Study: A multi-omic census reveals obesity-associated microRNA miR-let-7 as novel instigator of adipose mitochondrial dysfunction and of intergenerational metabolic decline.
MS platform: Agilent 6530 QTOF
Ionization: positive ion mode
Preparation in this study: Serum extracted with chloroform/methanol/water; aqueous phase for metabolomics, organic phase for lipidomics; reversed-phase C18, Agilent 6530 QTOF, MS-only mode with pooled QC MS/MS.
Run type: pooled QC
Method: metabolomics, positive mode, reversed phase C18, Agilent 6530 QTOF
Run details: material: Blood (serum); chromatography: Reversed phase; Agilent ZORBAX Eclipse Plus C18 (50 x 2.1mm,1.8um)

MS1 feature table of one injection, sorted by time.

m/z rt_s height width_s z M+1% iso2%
147.0770 435 3.1e3 31 - - -
274.2720 435 2.0e3 94 - - -
371.2761 437 2.9e3 14 - - -
366.3201 437 2.5e3 15 - - -
522.3543 441 9.2e3 15 1 34 14
901.4224 441 6.3e3 14 1 46 -
544.3390 441 4.6e3 15 1 36 -
896.4756 441 3.2e3 12 - - -
917.4007 441 2.1e3 18 - - -
379.2649 443 2.0e3 21 - - -
810.5561 445 1.9e4 7 1 48 15
854.5830 445 7.5e3 8 1 45 -
815.5121 445 7.0e3 8 1 26 -
443.3054 445 4.0e3 74 - - -
458.2848 445 2.2e3 20 - - -
766.5325 447 3.1e4 7 1 45 13
771.4888 447 8.5e3 10 1 42 8
787.4608 447 3.8e3 7 - - -
831.4921 447 2.7e3 10 - - -
261.1316 447 2.4e3 32 - - -
678.4782 449 2.5e4 7 1 38 9
722.5058 449 1.9e4 7 1 42 11
727.4622 449 5.3e3 10 - - -
341.2826 449 2.9e3 16 - - -
743.4344 449 2.4e3 10 1 40 -
121.0511 451 1.7e5 164 1 7 -
425.2160 451 3.8e4 10 - - -
143.0327 451 1.9e4 76 1 8 -
634.4514 451 1.7e4 8 1 43 -
590.4271 451 1.3e4 8 - - -
943.9920 451 1.1e4 61 1 23 -
639.4093 451 4.7e3 8 - - -
595.3834 451 3.8e3 15 - - -
263.0780 451 3.2e3 53 - - -
959.9646 451 3.0e3 58 - - -
159.0259 451 1.9e3 19 - - -
414.3214 453 9.0e3 7 - - -
502.3752 453 8.9e3 9 - - -
463.3028 453 8.2e3 8 - - -
375.2503 453 8.0e3 7 - - -
546.4007 453 7.9e3 8 - - -
507.3285 453 6.1e3 8 1 33 -
370.2948 453 5.8e3 7 - - -
551.3564 453 2.9e3 12 1 31 -
844.5151 455 2.0e3 12 - - -
294.1789 458 1.9e3 38 - - -
899.4403 458 1.6e4 8 1 56 20
915.4134 458 5.5e3 8 1 58 31
340.3569 458 4.3e3 26 - - -
756.4670 458 2.1e3 10 - - -
800.4928 458 2.0e3 9 1 56 -
894.4863 458 9.1e3 8 1 51 19
399.2139 458 2.7e3 14 1 26 -
895.4906 460 3.8e3 11 - - -
145.0792 460 3.1e3 29 - - -
457.2735 463 7.9e3 94 - - -
276.1688 464 2.3e3 42 - - -
419.4757 464 4.3e4 12 - - -
406.2035 464 4.1e3 73 - - -
130.1588 464 8.0e3 79 1 15 -
391.2825 465 2.2e3 64 - - -
251.0475 465 6.9e3 2 1 18 -
102.1278 467 2.2e4 81 - - -
363.3091 467 2.1e3 6 - - -
425.3640 467 2.1e3 3 - - -
732.5464 469 2.3e3 3 - - -
398.2334 470 1.8e4 3 1 31 -
436.1905 470 2.6e3 3 - - -
688.5191 470 3.3e3 3 1 50 -
103.1312 471 2.0e3 77 - - -
228.2683 472 8.3e3 76 1 22 -
644.4914 472 4.8e3 5 - - -
413.2402 472 2.6e3 4 - - -
600.4663 472 5.1e3 6 - - -
340.3566 472 4.0e3 3 - - -
512.4148 475 9.2e3 5 - - -
556.4397 475 6.4e3 6 - - -
517.3701 475 3.5e3 6 - - -
341.2668 475 1.4e4 5 1 22 -
385.2921 475 1.3e4 5 1 26 -
468.3908 475 1.1e4 8 1 32 -
429.3171 475 7.2e3 5 1 31 -
473.3436 475 6.7e3 6 - - -
427.2446 475 6.3e3 12 - - -
297.2400 475 2.4e3 5 - - -
257.3031 475 2.3e3 50 - - -
336.3108 477 1.5e4 8 1 21 -
380.3374 477 1.2e4 8 1 28 -
424.3635 477 1.1e4 8 - - -
319.2850 477 6.3e3 8 - - -
419.3164 480 9.2e5 52 1 29 5
100.0760 480 8.5e4 124 1 6 -
149.0231 480 2.4e4 55 1 9 -
433.3305 480 2.2e4 54 1 29 8
275.1644 480 1.9e4 47 1 17 -
127.1479 480 1.7e4 52 - - -
293.1746 480 1.2e4 66 1 19 -
71.0862 480 9.6e3 52 - - -
85.1015 480 7.0e3 52 - - -
447.3456 480 5.3e3 54 1 37 -
350.3258 480 4.0e3 11 - - -
57.0707 480 3.0e3 61 - - -
405.2944 480 2.5e3 9 - - -
425.3567 480 2.0e3 16 - - -
158.1533 482 2.3e3 18 - - -
394.3511 482 1.9e3 14 - - -
391.2834 485 4.4e3 14 1 36 -
899.4411 489 5.5e3 9 1 53 -
906.8279 489 2.3e3 6 - - -
997.6973 489 2.1e3 9 - - -
509.2806 490 2.3e3 10 - - -
135.0033 490 2.8e3 14 - - -
575.4112 490 2.3e3 6 - - -
983.7125 490 2.0e3 8 - - -
331.0963 490 2.0e3 4 - - -
487.3567 490 3.1e3 8 - - -
305.1606 490 2.7e3 5 - - -
447.9042 490 2.6e3 8 - - -
379.9180 490 2.5e3 5 - - -
515.8918 490 2.0e3 4 - - -
441.2979 491 9.4e4 15 1 27 -
859.6046 491 1.6e4 58 1 64 19
243.9417 491 1.1e4 3 - - -
531.3863 491 3.6e3 5 - - -
427.2509 491 3.6e3 5 - - -
107.9671 491 4.9e4 3 - - -
399.3081 491 7.4e3 5 1 26 -
355.2818 491 7.3e3 11 1 21 -
175.9542 491 5.4e3 5 - - -
261.1320 491 4.4e3 12 1 18 -
444.3288 491 2.4e3 7 - - -
64.0166 493 1.7e5 14 1 3 -
311.1264 493 3.0e4 6 - - -
216.9226 493 1.7e4 9 - - -
80.9489 493 1.3e4 11 - - -
217.1046 493 1.2e4 7 - - -
218.9207 493 5.2e3 7 - - -
901.4284 493 4.7e3 6 1 17 -
82.9459 493 4.3e3 4 - - -
420.8843 493 3.2e3 5 - - -
352.8983 493 3.1e3 9 - - -
488.8741 493 2.6e3 11 - - -
226.9514 495 1.1e5 8 1 4 1
90.9769 495 6.8e4 8 - - -
566.8879 495 2.4e4 8 - - -
158.9638 495 2.2e4 11 - - -
634.8752 495 1.9e4 8 - - -
702.8624 495 1.6e4 8 - - -
838.8374 495 1.4e4 8 - - -
215.1247 495 6.5e3 6 - - -
922.0098 497 5.9e4 11 1 21 4
430.9133 497 3.2e4 8 - - -
362.9261 497 2.7e4 8 - - -
498.9002 497 2.4e4 8 - - -
294.9386 497 1.7e4 8 1 5 -
425.1338 497 1.2e4 8 - - -
242.9247 497 6.9e3 11 - - -
446.8893 497 2.8e3 9 - - -
378.8995 497 2.7e3 9 - - -
514.8736 497 2.4e3 9 - - -
582.8636 497 2.2e3 9 - - -
718.8383 497 1.9e3 12 - - -
273.1660 499 3.7e3 9 - - -
331.2095 499 3.1e3 42 - - -
256.2998 502 1.1e4 63 - - -
118.0873 502 3.2e3 9 - - -
114.0680 502 3.0e3 55 - - -
326.3781 504 4.6e4 63 - - -
894.4852 504 2.1e3 26 - - -
275.1644 506 1.2e4 68 1 20 -
703.4766 506 2.6e3 12 1 31 -
435.3351 506 2.3e3 48 - - -
579.4232 506 2.1e3 12 2 54 -
601.4408 506 2.1e3 11 - - -
419.3164 509 5.2e5 70 1 29 5
149.0233 509 1.8e4 65 - - -
127.1480 509 1.0e4 70 1 14 -
85.1018 509 5.1e3 72 - - -
417.2991 509 3.9e3 72 1 33 -
447.3458 511 4.7e3 68 - - -
271.1853 512 4.2e3 3 - - -
557.4154 513 2.4e3 7 2 59 -
422.3253 513 3.2e3 70 - - -
242.9258 513 2.2e3 18 - - -
455.2974 514 4.4e3 24 - - -
513.3886 514 1.9e3 9 2 62 -
293.1748 515 7.5e3 70 - - -
59.0612 516 2.6e3 35 - - -
433.3307 516 2.9e4 59 - - -
368.4248 516 1.6e4 5 1 29 -
100.1560 516 3.4e3 55 - - -
391.2846 516 3.4e3 50 1 33 -
405.2991 517 3.2e3 57 - - -
434.3339 518 8.9e3 62 - - -
455.3045 518 3.8e3 32 - - -
57.0708 519 2.4e3 56 - - -
468.4178 520 6.2e3 7 1 40 -
145.9846 520 5.0e3 64 - - -
257.3027 520 2.2e3 65 - - -
383.2045 520 2.9e3 6 - - -
